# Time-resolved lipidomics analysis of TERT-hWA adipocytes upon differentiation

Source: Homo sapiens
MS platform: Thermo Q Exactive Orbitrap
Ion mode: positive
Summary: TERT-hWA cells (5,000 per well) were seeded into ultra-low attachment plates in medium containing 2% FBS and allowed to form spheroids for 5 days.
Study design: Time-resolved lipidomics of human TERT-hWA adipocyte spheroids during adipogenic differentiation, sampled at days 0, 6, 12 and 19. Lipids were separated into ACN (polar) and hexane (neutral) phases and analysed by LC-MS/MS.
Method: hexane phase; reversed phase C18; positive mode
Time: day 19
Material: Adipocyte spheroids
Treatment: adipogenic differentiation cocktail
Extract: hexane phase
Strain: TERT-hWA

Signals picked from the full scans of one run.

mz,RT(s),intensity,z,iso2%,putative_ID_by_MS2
778.6935,1063,5.2e5,1,-,C48H92NO6+
783.6487,1063,4.2e5,1,-,C48H88O6 [M+Na]+
301.1414,1066,1.2e6,1,-,
383.2045,1066,3.2e5,1,-,
752.6779,1068,5.8e5,1,12,C46H90NO6+
335.1256,1068,5.1e5,1,-,
757.6333,1068,4.3e5,1,-,
413.2668,1071,1.9e6,-,-,
488.8732,1071,4.3e5,-,-,
899.7113,1074,5.2e5,1,26,C57H96O6 [M+Na]+
899.7674,1074,5.2e5,1,-,
895.7576,1074,3.7e5,-,-,
873.6953,1076,1.1e6,1,20,
894.8108,1076,4.1e5,1,-,
889.6698,1076,4.0e5,1,-,
847.6801,1079,6.1e5,1,-,
823.6780,1085,2.6e7,1,17,
846.7535,1085,1.1e7,1,18,
839.6516,1085,6.0e6,1,22,
842.7227,1085,1.8e6,1,-,TG 50:5; C53H92O6 [M+NH4]+
832.7383,1085,1.1e6,1,-,
891.6664,1085,9.2e5,1,19,
888.8009,1085,7.7e5,1,21,
874.7867,1085,7.0e5,1,-,
860.7720,1085,4.5e5,1,-,
866.7797,1085,3.4e5,1,-,
868.7932,1085,3.3e5,1,-,
818.6200,1085,3.3e5,-,-,
818.7234,1087,1.3e8,1,19,
902.8164,1087,1.5e6,1,21,C57H108NO6+
547.4722,1087,8.9e5,1,-,C35H63O4+
892.7953,1090,4.7e5,1,-,
894.7551,1093,6.2e5,-,-,TG 54:7; C57H96O6 [M+NH4]+
792.7080,1095,2.0e8,1,16,
797.6625,1095,2.5e7,1,15,
821.7382,1095,7.4e6,1,6,
876.8006,1095,1.9e6,1,18,
865.6472,1095,1.2e6,1,15,
862.7847,1095,1.0e6,1,18,
834.7544,1095,6.0e5,1,-,
849.7700,1095,5.7e5,-,-,
855.6203,1095,3.5e5,1,56,
1001.6259,1095,3.1e5,1,-,
844.7382,1098,9.4e6,1,-,TG 50:4; C53H94O6 [M+NH4]+
813.6364,1098,4.4e6,1,22,
792.6475,1098,8.5e5,1,19,
521.4568,1098,7.0e5,1,-,C33H62O5 [M+H-H2O]+
549.4874,1098,5.4e5,1,-,
519.4408,1098,5.3e5,1,-,C33H59O4+
933.6353,1098,3.4e5,1,-,
766.6926,1101,4.6e7,1,15,TG 44:1; C47H88O6 [M+NH4]+
868.7383,1101,3.8e6,1,-,
850.7843,1101,5.7e5,1,19,
836.7681,1101,3.0e5,1,-,
771.6478,1104,7.9e6,1,14,C47H88O6 [M+Na]+
873.6943,1104,6.7e5,1,-,
740.6769,1106,3.3e6,1,13,
787.6220,1106,1.4e6,1,18,
745.6324,1109,9.9e5,1,12,
920.7706,1112,5.0e5,1,-,
849.6943,1117,2.2e6,1,-,C53H94NaO6+
832.7393,1117,1.8e6,1,-,
837.6947,1117,8.1e5,1,18,
865.6692,1117,6.3e5,1,-,
566.8895,1117,4.0e5,-,-,
894.7551,1120,4.4e6,1,-,
899.7104,1120,2.5e6,1,-,
498.9020,1120,6.2e5,-,-,
915.6843,1123,9.4e5,1,-,
806.7242,1125,3.1e6,1,17,TG 47:2; C50H92O6 [M+NH4]+
827.6536,1125,4.7e5,1,21,
811.6796,1128,1.8e6,1,16,C50H92O6 [M+Na]+
413.2666,1133,1.7e6,1,4,
780.7088,1133,7.7e5,1,16,TG 45:1; C48H90O6 [M+NH4]+
420.8852,1133,6.2e5,-,-,
335.1254,1133,5.0e5,1,-,
785.6639,1133,4.9e5,1,14,
569.4338,1133,3.5e5,1,-,
927.7417,1133,3.3e5,1,-,
301.1412,1136,1.1e6,-,-,
362.9266,1136,1.1e6,-,-,
430.9144,1136,9.8e5,-,-,
294.9392,1136,6.6e5,-,-,
352.8978,1136,6.1e5,-,-,
556.8602,1136,3.3e5,-,-,
901.7253,1141,2.2e6,1,21,
917.7002,1141,7.3e5,1,-,
896.7694,1144,8.3e6,1,24,
867.6828,1144,4.6e6,1,24,
875.7098,1144,2.3e6,1,-,C55H96O6 [M+Na]+
891.6837,1144,5.4e5,1,-,
925.8042,1144,3.5e5,1,-,
851.7091,1147,2.3e7,1,17,C53H96O6 [M+Na]+
870.7535,1147,1.1e7,1,-,
874.7843,1147,9.0e6,1,20,
930.8480,1147,1.7e6,1,23,
860.7686,1147,9.6e5,-,-,
846.8393,1147,9.3e5,1,-,
919.6972,1147,9.3e5,1,20,
916.8324,1147,9.2e5,1,18,
902.8163,1147,7.8e5,1,-,
888.8026,1147,5.1e5,1,-,
846.8636,1147,3.1e5,-,-,
846.7545,1149,1.5e8,1,19,TG 50:3; C53H96O6 [M+NH4]+
575.5036,1149,5.7e5,1,-,
922.7819,1155,6.9e5,1,-,
820.7395,1158,7.5e8,1,17,TG 48:2; C51H94O6 [M+NH4]+
825.6932,1158,3.3e7,1,18,
841.6671,1158,4.6e6,1,22,
549.4881,1158,3.8e6,1,8,
904.8316,1158,3.7e6,1,22,
893.6804,1158,2.9e6,1,16,
547.4723,1158,2.6e6,1,-,C35H63O4+
890.8182,1158,1.9e6,1,24,
877.8040,1158,9.9e5,-,-,
862.7837,1158,9.6e5,1,-,
803.7121,1158,8.4e5,1,33,C51H94O6 [M+H]+
1029.6602,1158,5.6e5,1,-,
961.6626,1158,5.6e5,1,-,
936.8179,1158,4.5e5,1,-,
910.6679,1158,4.3e5,1,-,
378.2491,1158,3.2e5,-,-,
872.7690,1160,7.7e6,1,-,
820.8043,1160,2.5e6,1,-,
820.6130,1160,7.8e5,1,-,
883.6541,1160,7.0e5,1,52,
794.7240,1166,2.1e8,1,16,
523.4726,1166,7.1e5,1,-,
795.6668,1166,6.4e5,-,-,
878.8162,1168,1.6e6,1,21,
521.4566,1168,1.3e6,1,-,C33H61O4+
794.8016,1168,1.2e6,1,-,
864.8018,1168,9.4e5,1,-,
867.6657,1168,8.4e5,-,-,
795.7886,1168,4.3e5,-,-,
799.6787,1171,1.5e7,1,15,
815.6530,1171,2.3e6,1,21,
768.7082,1174,1.8e7,1,14,
773.6637,1177,2.5e6,1,15,
851.7093,1179,5.7e6,1,18,
860.7691,1179,2.5e6,1,-,TG 51:3; C54H98O6 [M+NH4]+
867.6843,1179,1.2e6,1,-,
789.6368,1179,4.0e5,1,-,
922.7853,1182,2.0e6,1,-,
865.7253,1182,4.2e5,1,-,
927.7407,1185,5.4e5,1,-,C59H100NaO6+
834.7545,1190,7.9e6,1,19,TG 49:2; C52H96O6 [M+NH4]+
839.7098,1190,2.9e6,1,16,
903.7415,1190,1.3e6,1,-,
896.7691,1193,7.7e5,1,-,C57H98O6 [M+NH4]+
855.6842,1193,6.4e5,1,23,
352.8974,1193,5.8e5,-,-,
901.7260,1193,4.2e5,1,-,C57H98O6 [M+Na]+
919.7155,1193,4.1e5,1,-,
797.6644,1193,3.5e5,1,-,
383.2040,1193,3.1e5,1,-,
420.8851,1195,5.6e5,-,-,
893.7008,1195,4.8e5,-,-,
488.8726,1195,4.4e5,-,-,
335.1252,1195,3.8e5,1,-,
556.8602,1195,3.2e5,-,-,
808.7395,1198,3.4e6,1,17,
877.7258,1198,1.7e6,1,-,
813.6949,1198,1.5e6,1,15,
413.2663,1198,1.3e6,1,-,
430.9139,1198,1.0e6,1,-,
301.1410,1198,8.9e5,1,-,
294.9389,1198,6.6e5,-,-,
436.3423,1198,5.2e5,1,-,C26H46NO4+
324.2168,1198,3.4e5,1,-,
829.6685,1198,3.1e5,1,-,
362.9262,1201,1.2e6,1,-,
498.9014,1201,6.2e5,1,-,
929.7564,1203,9.3e5,1,21,C59H102NaO6+
492.4052,1203,3.0e5,1,-,
879.7404,1206,1.4e7,1,20,
895.7144,1206,3.0e6,1,25,
924.8009,1206,2.8e6,1,-,TG 56:6; C59H102O6 [M+NH4]+
874.7854,1209,5.9e7,1,27,
902.8158,1209,3.7e6,1,-,C57H108NO6+
958.8794,1209,7.2e5,1,23,
888.8005,1209,5.0e5,-,-,
782.7241,1209,4.9e5,1,-,
905.7531,1209,4.1e5,-,-,
947.7280,1209,4.1e5,1,21,
930.8483,1209,3.8e5,1,-,
944.8634,1209,3.7e5,1,-,
898.7849,1211,4.1e6,1,-,
886.7855,1211,3.6e5,1,-,
869.6978,1217,3.9e6,1,27,
900.7995,1217,2.9e6,1,-,
848.7706,1219,6.2e8,1,18,TG 50:2; C53H98O6 [M+NH4]+
853.7242,1219,3.1e7,1,18,C53H98O6 [M+Na]+
932.8634,1219,3.6e6,1,27,
921.7117,1219,2.5e6,1,18,
575.5035,1219,1.9e6,1,-,
918.8478,1219,1.9e6,1,24,
904.8295,1219,1.6e6,1,-,
831.7456,1219,8.6e5,1,32,C53H99O6+
890.8170,1219,8.4e5,1,-,
911.6823,1219,7.0e5,-,-,
989.7008,1219,5.2e5,1,-,
1057.6890,1219,4.9e5,1,-,
964.8549,1219,4.5e5,1,-,
913.6860,1219,3.2e5,1,-,
938.7055,1219,3.1e5,1,-,
848.6614,1222,1.4e6,1,18,
577.5192,1222,1.4e6,1,6,
848.6377,1222,6.9e5,1,-,
848.6146,1222,4.3e5,-,-,
829.7984,1225,1.1e7,1,18,
848.8379,1225,1.8e6,1,-,
828.7920,1225,7.4e5,-,-,
879.8121,1230,8.2e5,-,-,
822.6057,1230,3.3e5,-,-,
822.7550,1233,4.7e8,1,17,TG 48:1; C51H96O6 [M+NH4]+
827.7091,1233,2.5e7,1,16,C51H96O6 [M+Na]+
549.4879,1233,4.1e6,1,-,C35H66O5 [M+H-H2O]+
843.6830,1233,3.3e6,1,19,
906.8474,1233,2.8e6,1,18,
895.6949,1233,2.0e6,1,22,
892.8313,1233,1.5e6,1,26,
551.5039,1233,1.1e6,1,-,
805.7276,1233,6.4e5,1,-,
963.6820,1233,5.5e5,1,-,
865.8025,1233,4.7e5,-,-,
885.6661,1233,4.6e5,1,51,
912.6872,1233,3.9e5,-,-,
938.8369,1233,3.1e5,1,-,
312.3627,1236,6.6e5,-,-,
354.2853,1236,4.9e5,-,-,C17H40NO6+
482.4059,1236,4.4e5,-,-,C25H56NO7+
1031.6732,1236,4.1e5,1,-,
888.7996,1238,1.0e6,1,-,TG 53:3; C56H102O6 [M+NH4]+
361.2224,1238,3.2e5,-,-,
523.4722,1241,6.5e5,1,-,
866.8150,1241,3.2e5,1,-,
796.7394,1244,4.6e7,1,16,TG 46:0; C49H94O6 [M+NH4]+
836.7696,1244,3.5e6,1,19,TG 49:1; C52H98O6 [M+NH4]+
880.8295,1244,5.4e5,1,21,
801.6946,1246,6.1e6,1,16,C49H94O6 [M+Na]+
817.6689,1246,8.9e5,1,21,
862.7852,1249,4.8e6,1,26,TG 51:2; C54H100O6 [M+NH4]+
926.8164,1249,1.4e6,1,-,TG 56:5; C59H104O6 [M+NH4]+
806.7612,1249,3.4e5,1,-,
867.7408,1252,1.2e6,1,21,
931.7723,1252,3.3e5,1,-,
810.7550,1254,6.9e5,-,-,
566.8895,1254,4.1e5,-,-,
825.6953,1260,1.2e6,1,-,
905.7571,1260,6.7e5,1,-,
841.7259,1262,1.2e6,1,15,C52H98O6 [M+Na]+
335.1253,1265,4.0e5,1,-,
902.8167,1268,1.0e7,1,-,TG 54:3; C57H104O6 [M+NH4]+
907.7722,1268,4.2e6,1,21,C57H104O6 [M+Na]+
413.2663,1268,1.4e6,1,-,
430.9144,1268,1.0e6,1,-,
923.7464,1268,9.5e5,1,25,
930.8476,1268,6.7e5,1,-,
436.3422,1268,4.5e5,-,-,
799.6796,1268,4.4e5,-,-,
324.2172,1268,3.1e5,1,-,
394.3532,1270,4.8e5,-,-,C21H48NO5+
928.8302,1273,4.1e5,1,-,TG 56:4; C59H106O6 [M+NH4]+
811.7587,1276,4.0e5,-,-,
438.3795,1278,5.2e5,-,-,C23H52NO6+
876.8019,1281,1.8e8,1,19,TG 52:2; C55H102O6 [M+NH4]+
881.7556,1281,2.3e7,1,20,C55H102O6 [M+Na]+
904.8299,1281,6.8e6,1,20,
897.7294,1281,3.7e6,1,25,
960.8947,1281,1.7e6,1,22,
949.7434,1281,9.2e5,1,24,
946.8795,1281,9.2e5,1,23,
932.8627,1281,7.9e5,1,-,
918.8485,1281,6.1e5,1,-,
603.5347,1281,4.3e5,1,-,
939.7136,1281,3.2e5,1,48,
890.8155,1284,1.0e6,1,-,TG 53:2; C56H104O6 [M+NH4]+
251.1856,1289,8.0e5,-,-,C12H27O5+
350.3268,1289,3.9e5,-,-,C19H44NO4+
577.5190,1292,1.4e6,1,10,C37H69O4+
850.8956,1292,5.7e5,1,16,
850.7865,1295,1.9e8,1,18,
855.7404,1295,2.2e7,1,18,
934.8787,1295,1.8e6,1,22,
923.7273,1295,1.1e6,1,20,
920.8636,1295,1.0e6,1,23,
892.8307,1295,6.8e5,1,-,
907.8466,1295,5.5e5,-,-,
991.7156,1295,3.2e5,1,-,
913.6991,1295,3.1e5,1,47,
871.7142,1297,3.3e6,1,22,
864.8006,1303,1.6e6,1,24,TG 51:1; C54H102O6 [M+NH4]+
824.7711,1308,3.6e7,1,17,
551.5034,1308,5.8e5,1,-,
908.8632,1308,4.8e5,1,23,
829.7260,1310,9.6e6,1,18,
845.7000,1310,1.7e6,1,20,
838.7864,1316,5.2e5,1,18,TG 49:0; C52H100O6 [M+NH4]+
930.8494,1321,8.2e5,1,-,
935.8051,1324,4.3e5,1,23,
909.7891,1335,2.2e6,1,23,C57H106O6 [M+Na]+
925.7636,1335,4.0e5,1,25,
932.8613,1335,3.3e5,-,-,
904.8338,1338,4.9e6,1,24,TG 54:2; C57H106O6 [M+NH4]+
369.3520,1340,7.0e6,1,4,
675.6790,1340,1.2e6,1,11,
680.6343,1340,6.3e5,1,12,
488.8732,1351,4.8e5,-,-,
878.8185,1354,1.3e7,1,19,TG 52:1; C55H104O6 [M+NH4]+
883.7736,1354,6.3e6,1,19,C55H104O6 [M+Na]+
907.8496,1354,3.8e5,-,-,
899.7477,1357,1.1e6,1,27,
498.9020,1362,6.4e5,-,-,
852.8028,1370,2.9e6,1,17,
857.7581,1370,1.9e6,1,16,
362.9266,1370,1.2e6,-,-,
556.8608,1370,3.4e5,-,-,
873.7324,1373,3.9e5,1,22,
958.8818,1376,3.1e5,1,27,
932.8659,1387,7.8e5,1,25,TG 56:2; C59H110O6 [M+NH4]+
937.8212,1387,6.0e5,1,21,C59H110O6 [M+Na]+
906.8509,1411,5.2e5,1,23,TG 54:1; C57H108O6 [M+NH4]+
911.8053,1414,3.8e5,1,-,
960.8970,1438,4.5e5,1,26,TG 58:2; C61H114O6 [M+NH4]+
965.8523,1438,3.5e5,1,24,C61H114O6 [M+Na]+
569.4341,1452,5.3e5,1,-,
934.8812,1463,3.5e5,1,26,TG 56:1; C59H112O6 [M+NH4]+
429.2409,1479,3.3e5,-,-,
267.1958,1613,3.1e5,-,-,
647.4600,1615,3.1e5,-,-,
351.5781,1618,4.6e5,3,-,
549.5081,1623,1.5e6,1,-,
419.3162,1629,5.6e5,-,-,C26H43O4+
548.5047,1634,3.8e6,-,-,
384.7726,1636,5.5e5,2,-,
369.1255,1639,5.2e5,-,-,
526.3623,1642,7.6e5,-,-,
351.2435,1642,7.1e5,-,-,
283.2634,1642,3.6e5,1,-,C18H35O2+
288.9556,1647,3.7e5,-,-,
392.2881,1650,1.6e6,-,-,
279.1594,1652,6.1e6,1,2,C16H23O4+
286.9585,1652,1.0e6,-,-,
371.3160,1652,6.2e5,1,-,C22H43O4+
271.1461,1652,4.9e5,-,-,
526.8640,1652,4.7e5,2,-,
391.2847,1668,6.2e6,-,-,
313.1437,1668,2.2e6,1,-,C19H20O4 [M+H]+
327.0084,1668,2.1e6,-,-,
329.0054,1668,2.0e6,-,-,
313.1929,1668,5.9e5,-,-,
287.2220,1668,4.9e5,-,-,
277.1286,1668,4.2e5,-,-,C12H21O7+
284.9615,1671,1.1e6,-,-,C6H12Cl3O4P [M+H]+
304.2486,1671,8.4e5,-,-,C16H34NO4+
331.0024,1671,6.4e5,-,-,
251.0471,1695,3.1e5,-,-,
468.3903,1695,3.1e5,-,-,
492.4056,1711,3.9e5,1,-,C30H54NO4+
327.0784,1714,8.8e5,-,-,
545.3400,1727,4.0e5,-,-,
259.1908,1780,5.3e5,-,-,
267.1723,1780,3.1e5,-,-,
553.4601,1822,8.4e5,-,-,
441.2983,1852,3.2e5,-,-,
554.4634,1862,3.5e5,-,-,
302.1448,1892,3.7e5,-,-,
335.1257,1929,8.7e5,-,-,
526.4322,1929,3.3e5,-,-,
413.2668,1931,3.0e6,1,4,
383.2046,1937,4.7e5,1,-,C18H32NaO7+
301.1414,1945,2.1e6,-,-,
340.9292,1952,5.5e5,1,-,
272.9417,1952,3.6e5,-,-,
420.8856,1955,1.0e6,1,32,
488.8732,1955,8.7e5,1,28,
352.8979,1955,8.6e5,-,-,
556.8607,1955,6.6e5,-,-,
624.8481,1955,5.9e5,-,-,
326.3784,1955,5.7e5,1,-,
692.8354,1955,4.8e5,-,-,
760.8229,1955,4.3e5,-,-,
408.9168,1955,4.1e5,1,-,
476.9045,1955,3.6e5,1,-,
299.1106,1955,3.6e5,-,-,
447.9047,1955,3.6e5,-,-,
284.9105,1955,3.2e5,-,-,
379.9170,1955,3.1e5,-,-,
828.8102,1955,3.1e5,-,-,
544.8921,1955,3.1e5,1,-,
515.8926,1955,3.0e5,-,-,
362.9265,1958,1.7e7,1,2,
430.9143,1958,1.7e7,1,2,
498.9018,1958,1.2e7,1,3,
566.8893,1958,8.9e6,1,3,
294.9392,1958,7.9e6,1,-,
634.8767,1958,7.3e6,1,3,
702.8641,1958,5.9e6,1,4,
770.8516,1958,4.7e6,1,4,
